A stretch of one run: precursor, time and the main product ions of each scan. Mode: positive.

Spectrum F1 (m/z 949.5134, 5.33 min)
173.127, 156; 201.121, 191; 245.112, 1000; 300.190, 238; 340.158, 202; 342.179, 159; 455.261, 184; 583.319, 438; 638.345, 155; 827.423, 233

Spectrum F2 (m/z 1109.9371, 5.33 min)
197.126, 81; 263.137, 226; 300.187, 80; 340.157, 120; 360.189, 1000; 361.191, 257; 453.239, 81; 638.346, 100; 1032.603, 160; 1033.605, 92

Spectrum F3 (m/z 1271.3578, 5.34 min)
245.111, 1000; 246.113, 161; 340.157, 156; 455.258, 161; 583.319, 492; 584.321, 163; 638.346, 162; 827.421, 363; 828.426, 194; 941.505, 137

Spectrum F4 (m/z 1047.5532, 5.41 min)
227.101, 617; 326.169, 457; 340.159, 391; 455.262, 377; 475.219, 1000; 583.319, 928; 584.322, 389; 609.334, 319; 638.341, 421; 1032.603, 321

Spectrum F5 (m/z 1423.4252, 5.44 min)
326.169, 588; 455.261, 347; 583.319, 1000; 584.324, 355; 638.346, 853; 718.337, 672; 1032.600, 672; 1033.604, 453; 1300.651, 719; 1301.653, 373

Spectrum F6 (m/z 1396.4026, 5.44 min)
227.101, 231; 326.168, 278; 475.219, 1000; 476.222, 210; 583.319, 612; 638.343, 222; 1032.603, 293; 1033.610, 198; 1057.533, 428; 1058.536, 274

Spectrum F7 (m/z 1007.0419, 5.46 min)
201.122, 359; 227.102, 776; 300.190, 549; 326.170, 494; 340.159, 545; 453.244, 347; 475.218, 1000; 583.319, 971; 584.322, 372; 638.348, 449

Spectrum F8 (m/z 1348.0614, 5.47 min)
227.101, 289; 326.170, 247; 475.220, 1000; 476.221, 223; 583.320, 496; 584.326, 164; 638.345, 202; 1032.602, 206; 1057.534, 342; 1058.533, 196

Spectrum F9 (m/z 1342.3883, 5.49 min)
227.102, 366; 326.170, 285; 475.221, 1000; 476.223, 274; 583.321, 727; 584.326, 277; 638.346, 323; 1032.604, 266; 1057.533, 451; 1058.537, 241

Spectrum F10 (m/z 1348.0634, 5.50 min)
227.102, 438; 300.191, 279; 326.169, 479; 457.261, 382; 475.218, 1000; 583.318, 726; 584.321, 309; 638.342, 301; 1032.604, 316; 1057.532, 413

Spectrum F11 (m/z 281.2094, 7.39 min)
83.087, 49; 135.120, 66; 149.023, 1000; 150.026, 121; 275.154, 196

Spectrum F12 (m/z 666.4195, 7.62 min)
133.089, 56; 184.074, 312; 666.418, 1000

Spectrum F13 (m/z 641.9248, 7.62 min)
89.061, 351; 124.081, 287; 133.086, 690; 144.078, 354; 177.108, 351; 339.216, 407; 345.240, 306; 639.400, 1000; 640.410, 347

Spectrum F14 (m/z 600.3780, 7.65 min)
135.119, 56; 191.179, 46; 241.217, 76; 247.244, 150; 265.250, 250; 283.265, 269; 284.262, 85; 600.376, 1000

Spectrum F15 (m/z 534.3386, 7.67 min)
89.062, 33; 133.087, 45; 144.075, 42; 177.112, 40; 531.332, 37; 531.826, 29; 534.339, 1000

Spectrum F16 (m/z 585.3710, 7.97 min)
177.112, 48; 283.261, 46; 582.365, 42; 585.372, 1000

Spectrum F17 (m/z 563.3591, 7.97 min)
282.280, 63; 289.163, 48; 310.317, 49; 563.360, 1000

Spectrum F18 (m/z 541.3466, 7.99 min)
89.062, 33; 365.106, 35; 541.346, 1000

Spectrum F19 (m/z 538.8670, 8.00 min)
144.079, 697; 177.111, 1000; 289.154, 533

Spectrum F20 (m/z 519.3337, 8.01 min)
133.085, 49; 519.332, 1000

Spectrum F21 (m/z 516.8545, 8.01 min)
133.087, 1000

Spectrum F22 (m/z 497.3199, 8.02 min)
133.087, 59; 377.220, 47; 399.272, 48; 497.319, 1000

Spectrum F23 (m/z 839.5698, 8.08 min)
365.105, 31; 839.571, 1000

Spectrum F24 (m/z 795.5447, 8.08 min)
795.543, 1000

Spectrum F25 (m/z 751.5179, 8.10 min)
751.417, 16; 751.518, 1000

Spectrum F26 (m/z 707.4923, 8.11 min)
184.071, 11; 707.491, 1000

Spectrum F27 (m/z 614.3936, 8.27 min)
133.086, 75; 267.196, 26; 367.246, 44; 614.393, 1000

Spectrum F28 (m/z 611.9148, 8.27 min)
144.079, 669; 367.244, 1000

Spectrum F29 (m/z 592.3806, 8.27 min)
125.002, 26; 184.073, 346; 185.077, 40; 367.250, 39; 592.380, 1000

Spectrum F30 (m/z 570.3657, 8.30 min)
133.087, 44; 570.366, 1000

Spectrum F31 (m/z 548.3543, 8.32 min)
133.082, 29; 203.053, 33; 548.353, 1000

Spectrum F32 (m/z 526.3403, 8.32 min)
89.061, 26; 133.087, 25; 166.093, 31; 377.213, 26; 526.341, 1000

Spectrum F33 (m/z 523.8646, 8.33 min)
523.829, 1000

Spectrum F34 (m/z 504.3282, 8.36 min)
501.378, 79; 502.380, 52; 504.327, 1000

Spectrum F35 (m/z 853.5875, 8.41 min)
133.085, 20; 853.588, 1000

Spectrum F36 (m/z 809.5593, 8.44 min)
184.071, 61; 365.103, 30; 393.260, 34; 439.306, 57; 809.560, 1000

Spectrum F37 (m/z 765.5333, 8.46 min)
393.261, 1000; 394.264, 184; 765.533, 397

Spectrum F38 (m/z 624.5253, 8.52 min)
323.256, 1000; 324.259, 185; 540.005, 58; 622.029, 568

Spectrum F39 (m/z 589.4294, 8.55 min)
587.548, 141; 589.429, 1000

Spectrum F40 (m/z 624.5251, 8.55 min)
477.989, 48; 540.006, 106; 558.018, 48; 622.029, 1000

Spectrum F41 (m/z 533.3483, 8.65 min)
135.005, 30; 377.216, 30; 533.348, 1000

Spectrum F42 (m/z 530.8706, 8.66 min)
133.082, 1000; 166.094, 826

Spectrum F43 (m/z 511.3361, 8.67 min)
361.462, 33; 511.334, 1000

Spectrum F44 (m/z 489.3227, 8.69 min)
133.086, 55; 319.219, 63; 449.340, 51; 489.321, 1000

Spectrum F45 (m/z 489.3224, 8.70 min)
133.088, 80; 147.117, 57; 449.338, 184; 467.354, 81; 486.322, 53; 489.320, 1000

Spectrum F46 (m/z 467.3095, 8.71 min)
427.364, 70; 467.308, 1000

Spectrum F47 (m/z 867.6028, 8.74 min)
659.292, 24; 867.602, 1000

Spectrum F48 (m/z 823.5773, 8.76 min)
823.420, 15; 823.575, 1000

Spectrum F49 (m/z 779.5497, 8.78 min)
184.074, 17; 365.105, 16; 779.549, 1000

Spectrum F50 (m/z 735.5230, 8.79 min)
365.101, 21; 735.523, 1000

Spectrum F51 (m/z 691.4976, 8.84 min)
395.277, 22; 691.496, 1000

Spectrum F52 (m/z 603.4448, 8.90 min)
603.445, 1000

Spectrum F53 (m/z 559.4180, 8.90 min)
357.065, 10; 559.419, 1000

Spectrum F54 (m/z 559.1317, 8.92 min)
223.068, 49; 225.063, 51; 226.051, 37; 285.011, 43; 299.073, 38; 355.074, 37; 357.066, 67; 358.060, 49; 559.132, 1000

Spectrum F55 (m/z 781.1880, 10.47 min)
223.063, 18; 295.900, 22; 300.061, 16; 355.077, 13; 781.187, 1000

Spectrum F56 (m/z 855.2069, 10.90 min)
224.063, 20; 295.896, 39; 355.073, 54; 356.073, 20; 357.067, 24; 365.106, 42; 855.207, 1000

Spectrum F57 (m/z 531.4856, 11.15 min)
135.005, 56; 365.106, 313; 366.108, 57; 531.484, 1000

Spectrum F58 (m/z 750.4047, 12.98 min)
135.003, 84; 195.968, 71; 295.894, 97; 317.883, 51; 368.950, 49; 709.380, 1000; 710.386, 535; 711.381, 515; 712.379, 163; 713.387, 49

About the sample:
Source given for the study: food metagenome
Acquired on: maXis
Material: food and beverage
Extract: ethanol
Method: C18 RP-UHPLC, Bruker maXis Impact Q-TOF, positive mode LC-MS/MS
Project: Global Foodomics dataset 3500
MassIVE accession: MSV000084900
